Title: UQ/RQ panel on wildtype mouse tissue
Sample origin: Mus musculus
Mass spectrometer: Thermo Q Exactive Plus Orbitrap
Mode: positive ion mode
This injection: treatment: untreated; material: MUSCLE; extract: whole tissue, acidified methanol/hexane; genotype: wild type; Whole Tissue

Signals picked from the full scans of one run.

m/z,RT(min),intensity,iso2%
813.681,2.75,2.1e4,-
813.678,2.78,2.1e4,-
680.482,2.81,2.9e4,-
816.713,2.83,3.2e4,-
813.685,2.83,2.2e4,-
816.703,2.84,3.4e4,-
813.543,2.88,2.6e4,-
813.682,2.88,2.2e4,-
713.447,2.93,5.0e4,-
861.500,2.93,4.3e4,-
701.410,2.93,3.7e4,-
813.553,2.94,2.3e4,-
813.539,2.99,2.3e4,-
816.699,3.01,3.3e4,-
708.504,3.03,4.4e4,-
601.525,3.03,2.2e4,-
813.539,3.29,2.6e4,-
813.681,3.30,2.2e4,-
708.504,3.43,5.2e4,-
701.409,3.43,2.2e4,-
729.419,3.44,4.9e4,-
625.394,3.44,3.4e4,-
669.421,3.44,3.2e4,-
601.524,3.44,2.5e4,-
813.553,3.51,2.1e4,-
680.480,3.66,2.3e4,-
701.409,3.68,2.3e4,-
601.527,3.89,2.4e4,-
763.618,3.91,3.8e4,-
629.553,3.91,2.1e4,-
740.544,3.93,2.6e4,-
818.601,3.93,2.6e4,-
771.512,3.93,2.1e4,-
749.530,3.95,4.4e4,-
816.545,3.95,2.5e4,-
813.682,3.96,3.8e4,-
764.533,3.98,3.8e4,-
817.719,3.98,2.4e4,-
720.563,4.00,2.5e4,-
746.586,4.01,2.9e4,-
750.535,4.02,3.0e4,-
767.562,4.03,3.8e4,-
731.568,4.05,2.7e4,-
751.547,4.05,2.6e4,-
703.543,4.05,2.5e4,-
769.573,4.05,2.4e4,-
784.589,4.06,4.5e4,-
804.590,4.06,2.1e4,-
723.515,4.07,3.0e4,-
701.408,4.07,2.8e4,-
702.537,4.08,4.5e4,-
605.412,4.09,3.1e4,-
814.526,4.09,3.0e4,-
912.743,4.09,2.5e4,-
857.774,4.10,4.8e4,-
632.493,4.10,3.1e4,-
635.462,4.10,2.8e4,-
858.755,4.10,2.4e4,-
881.750,4.11,4.5e4,-
647.450,4.11,4.2e4,-
883.766,4.11,3.4e4,-
691.456,4.11,3.4e4,-
833.441,4.11,2.7e4,-
619.531,4.11,2.5e4,-
617.510,4.13,5.1e4,-
615.485,4.13,3.9e4,-
853.720,4.13,3.4e4,-
652.537,4.13,2.7e4,-
662.439,4.13,2.1e4,-
888.784,4.14,4.4e4,-
906.543,4.14,4.4e4,-
899.756,4.14,3.7e4,-
914.781,4.14,3.5e4,-
905.525,4.14,3.5e4,-
683.381,4.14,3.3e4,-
737.490,4.14,3.0e4,-
616.624,4.14,2.7e4,-
946.737,4.14,2.7e4,-
607.487,4.14,2.5e4,-
941.734,4.14,2.5e4,-
797.519,4.15,3.7e4,-
645.468,4.15,3.2e4,-
635.990,4.15,3.2e4,-
723.045,4.15,2.9e4,-
652.550,4.15,2.8e4,-
687.528,4.15,2.8e4,-
878.498,4.15,2.7e4,-
704.527,4.15,2.5e4,-
616.467,4.16,4.0e4,-
747.510,4.16,3.4e4,-
832.637,4.16,2.9e4,-
827.591,4.16,2.3e4,-
662.429,4.16,2.1e4,-
730.558,4.17,5.3e4,-
612.503,4.17,4.9e4,-
766.523,4.17,4.9e4,-
765.557,4.17,3.2e4,-
717.568,4.17,3.0e4,-
752.060,4.17,2.6e4,-
700.547,4.18,5.4e4,-
856.510,4.18,5.4e4,-
678.003,4.18,5.2e4,-
600.471,4.18,4.9e4,-
809.592,4.18,4.4e4,-
810.578,4.18,4.3e4,-
765.066,4.18,4.2e4,-
780.577,4.18,4.0e4,-
619.964,4.18,3.4e4,-
665.007,4.18,3.3e4,-
798.647,4.18,2.9e4,-
670.524,4.18,2.3e4,-
610.494,4.18,2.3e4,-
715.431,4.18,2.1e4,-
689.522,4.19,3.5e4,-
606.481,4.19,3.4e4,-
823.104,4.19,3.4e4,-
701.539,4.19,3.2e4,-
660.496,4.19,2.9e4,-
606.972,4.19,2.6e4,-
626.499,4.19,2.5e4,-
654.553,4.19,2.1e4,-
841.680,4.20,4.3e4,-
802.495,4.20,3.0e4,-
640.538,4.20,2.7e4,-
873.759,4.20,2.6e4,-
810.104,4.20,2.4e4,-
825.563,4.20,2.3e4,-
798.544,4.20,2.1e4,-
940.766,4.21,4.9e4,-
794.587,4.21,4.4e4,-
705.502,4.21,4.0e4,-
837.577,4.21,3.9e4,-
742.574,4.21,3.7e4,-
630.482,4.21,3.4e4,-
618.412,4.21,3.3e4,-
853.575,4.21,3.1e4,-
765.540,4.21,2.9e4,-
727.414,4.21,2.8e4,-
694.028,4.21,2.8e4,-
762.593,4.21,2.7e4,-
823.625,4.22,4.1e4,-
899.668,4.22,4.0e4,-
729.535,4.22,3.4e4,-
857.531,4.22,3.3e4,-
968.676,4.22,3.1e4,-
833.576,4.22,2.8e4,-
960.714,4.22,2.5e4,-
714.546,4.22,2.5e4,-
763.513,4.22,2.3e4,-
963.752,4.22,2.2e4,-
613.505,4.22,2.2e4,-
854.593,4.22,2.2e4,-
880.623,4.23,5.3e4,-
863.634,4.23,5.0e4,-
842.704,4.23,4.7e4,-
743.419,4.23,4.2e4,-
852.598,4.23,3.8e4,-
684.563,4.23,3.7e4,-
956.734,4.23,3.6e4,-
617.501,4.23,3.5e4,-
781.613,4.23,3.5e4,-
627.382,4.23,3.5e4,-
652.557,4.23,3.4e4,-
704.514,4.23,3.4e4,-
816.643,4.23,3.3e4,-
821.602,4.23,3.2e4,-
600.608,4.23,3.2e4,-
824.673,4.23,3.2e4,-
717.554,4.23,3.2e4,-
831.628,4.23,3.1e4,-
972.731,4.23,2.7e4,-
741.580,4.23,2.7e4,-
644.371,4.23,2.3e4,-
758.471,4.24,5.1e4,-
769.612,4.24,3.2e4,-
700.411,4.24,2.3e4,-
822.609,4.25,5.1e4,-
614.487,4.25,4.4e4,-
721.482,4.25,4.2e4,-
743.556,4.25,3.8e4,-
904.671,4.25,3.6e4,-
602.530,4.25,3.1e4,-
961.719,4.25,2.9e4,-
698.544,4.25,2.7e4,-
724.595,4.25,2.3e4,-
794.087,4.26,3.8e4,-
633.989,4.26,2.1e4,-
635.414,4.27,5.3e4,-
851.605,4.27,5.0e4,-
820.597,4.27,4.6e4,-
795.526,4.27,4.4e4,-
772.628,4.27,4.3e4,-
639.413,4.27,4.1e4,-
824.667,4.27,3.8e4,-
701.530,4.27,3.5e4,-
812.653,4.27,3.4e4,-
727.426,4.27,3.2e4,-
821.613,4.27,3.2e4,-
650.432,4.27,2.9e4,-
714.563,4.27,2.6e4,-
979.714,4.27,2.5e4,-
763.500,4.27,2.3e4,-
876.639,4.27,2.1e4,-
645.456,4.28,5.3e4,-
903.657,4.28,5.2e4,-
879.288,4.28,4.2e4,-
836.578,4.28,4.1e4,-
796.648,4.28,4.1e4,-
950.699,4.28,3.7e4,-
881.297,4.28,3.6e4,-
715.573,4.28,3.6e4,-
616.594,4.28,3.2e4,-
971.728,4.28,2.7e4,-
983.573,4.28,2.5e4,-
788.893,4.28,2.4e4,-
787.461,4.28,2.2e4,-
768.624,4.29,2.9e4,-
985.743,4.29,2.1e4,-
684.552,4.30,3.5e4,-
942.720,4.30,3.1e4,-
692.033,4.30,2.9e4,-
974.740,4.30,2.4e4,-
797.626,4.31,3.8e4,-
663.013,4.31,2.5e4,-
680.583,4.31,2.1e4,-
930.692,4.32,5.3e4,-
824.680,4.32,5.0e4,-
945.712,4.32,4.7e4,-
811.607,4.32,4.5e4,-
845.521,4.32,4.3e4,-
710.482,4.32,4.1e4,-
637.390,4.32,4.0e4,-
646.455,4.32,4.0e4,-
948.691,4.32,3.9e4,-
849.602,4.32,3.9e4,-
797.638,4.32,3.9e4,-
618.619,4.32,3.8e4,-
819.474,4.32,3.6e4,-
804.610,4.32,3.5e4,-
805.589,4.32,3.5e4,-
618.421,4.32,3.4e4,-
861.647,4.32,3.1e4,-
795.540,4.32,3.0e4,-
818.599,4.32,2.9e4,-
738.636,4.32,2.8e4,-
990.737,4.32,2.8e4,-
995.689,4.32,2.8e4,-
710.608,4.32,2.7e4,-
703.517,4.32,2.6e4,-
750.608,4.32,2.6e4,-
617.430,4.32,2.5e4,-
715.447,4.32,2.4e4,-
812.508,4.32,2.4e4,-
608.568,4.32,2.4e4,-
989.708,4.32,2.4e4,-
659.424,4.32,2.3e4,-
653.465,4.32,2.2e4,-
875.632,4.32,2.2e4,-
650.554,4.32,2.2e4,-
747.521,4.33,5.4e4,-
771.603,4.33,5.4e4,-
847.633,4.33,4.0e4,-
702.402,4.33,3.6e4,-
727.414,4.33,3.2e4,-
833.420,4.33,3.1e4,-
852.721,4.33,3.0e4,-
712.453,4.33,2.7e4,-
635.421,4.34,5.2e4,-
695.440,4.34,4.8e4,-
622.434,4.34,4.5e4,-
828.621,4.34,3.6e4,-
630.477,4.34,3.6e4,-
766.532,4.34,3.6e4,-
975.728,4.34,3.5e4,-
627.400,4.34,3.1e4,-
616.475,4.34,2.9e4,-
877.611,4.34,2.4e4,-
981.717,4.34,2.1e4,-
834.592,4.34,2.1e4,-
797.166,4.36,4.9e4,-
816.657,4.36,3.4e4,-
604.449,4.36,3.1e4,-
743.572,4.37,3.8e4,-
852.700,4.37,3.0e4,-
643.541,4.37,2.9e4,-
974.723,4.37,2.3e4,-
809.547,4.38,3.8e4,-
812.655,4.38,3.7e4,-
643.520,4.38,3.1e4,-
722.629,4.38,2.8e4,-
707.474,4.39,5.1e4,-
811.578,4.39,4.6e4,-
969.698,4.39,4.6e4,-
833.440,4.39,4.5e4,-
954.733,4.39,4.5e4,-
942.737,4.39,4.4e4,-
689.488,4.39,3.6e4,-
667.400,4.39,3.5e4,-
789.622,4.39,3.5e4,-
711.438,4.39,3.1e4,-
612.355,4.39,3.0e4,-
900.794,4.39,2.9e4,-
854.599,4.39,2.7e4,-
795.672,4.39,2.3e4,-
754.505,4.39,2.2e4,-
732.426,4.39,2.1e4,-
658.227,4.40,5.3e4,-
888.755,4.40,5.3e4,-
737.483,4.40,5.2e4,-
758.451,4.40,5.1e4,-
604.607,4.40,4.9e4,-
774.579,4.40,4.7e4,-
733.547,4.40,4.5e4,-
674.500,4.40,4.4e4,-
963.729,4.40,4.2e4,-
830.626,4.40,4.1e4,-
702.518,4.40,3.9e4,-
726.597,4.40,3.9e4,-
755.566,4.40,3.8e4,-
627.383,4.40,3.7e4,-
961.720,4.40,3.7e4,-
666.452,4.40,3.7e4,-
894.173,4.40,3.6e4,-
810.683,4.40,3.5e4,-
729.536,4.40,3.4e4,-
853.717,4.40,3.3e4,-
742.584,4.40,3.3e4,-
826.687,4.40,3.1e4,-
699.535,4.40,3.1e4,-
973.716,4.40,3.1e4,-
617.504,4.40,3.1e4,-
974.743,4.40,2.7e4,-
750.627,4.40,2.5e4,-
714.553,4.40,2.4e4,-
805.570,4.40,2.3e4,-
947.697,4.41,5.4e4,-
843.696,4.41,5.0e4,-
639.349,4.41,4.8e4,-
957.721,4.41,4.5e4,86
630.490,4.41,3.7e4,-
608.578,4.41,3.4e4,-
662.441,4.41,3.3e4,-
698.541,4.41,3.2e4,-
782.646,4.41,3.0e4,-
977.729,4.41,2.7e4,-
676.522,4.41,2.7e4,-
629.604,4.41,2.5e4,-
991.741,4.41,2.3e4,-
692.470,4.41,2.2e4,-
754.627,4.41,2.2e4,-
946.730,4.42,4.5e4,-
660.515,4.42,2.9e4,-
979.709,4.42,2.1e4,-
661.434,4.43,3.7e4,-
606.406,4.43,2.4e4,-
792.673,4.43,2.1e4,-
758.472,4.44,4.8e4,-
969.716,4.44,4.3e4,-
900.650,4.44,4.0e4,-
960.729,4.44,3.2e4,-
694.470,4.44,3.2e4,-
653.473,4.44,3.1e4,-
722.618,4.44,2.9e4,-
703.411,4.44,2.7e4,-
780.669,4.44,2.7e4,-
633.418,4.44,2.6e4,-
738.485,4.44,2.5e4,-
804.596,4.44,2.5e4,-
664.571,4.44,2.3e4,-
980.728,4.44,2.2e4,-
605.530,4.44,2.2e4,-
769.608,4.45,4.5e4,-
764.661,4.45,2.7e4,-
976.745,4.46,2.4e4,-
626.591,4.47,3.8e4,-
900.779,4.47,2.7e4,-
692.595,4.47,2.4e4,-
683.431,4.48,3.4e4,-
622.443,4.48,2.7e4,-
875.630,4.48,2.3e4,-
650.537,4.49,5.1e4,-
678.585,4.49,3.5e4,-
651.549,4.49,2.7e4,-
901.670,4.50,5.4e4,-
956.743,4.50,3.6e4,-
748.522,4.50,3.5e4,-
958.734,4.50,3.4e4,-
780.682,4.50,3.4e4,-
643.542,4.50,2.7e4,-
977.719,4.50,2.6e4,-
666.609,4.50,2.6e4,-
794.700,4.51,4.7e4,-
674.493,4.51,4.7e4,-
608.574,4.51,4.5e4,-
750.660,4.51,4.4e4,-
721.488,4.51,4.3e4,-
851.571,4.51,3.9e4,-
694.620,4.51,3.8e4,-
762.553,4.51,3.6e4,-
738.653,4.51,3.5e4,-
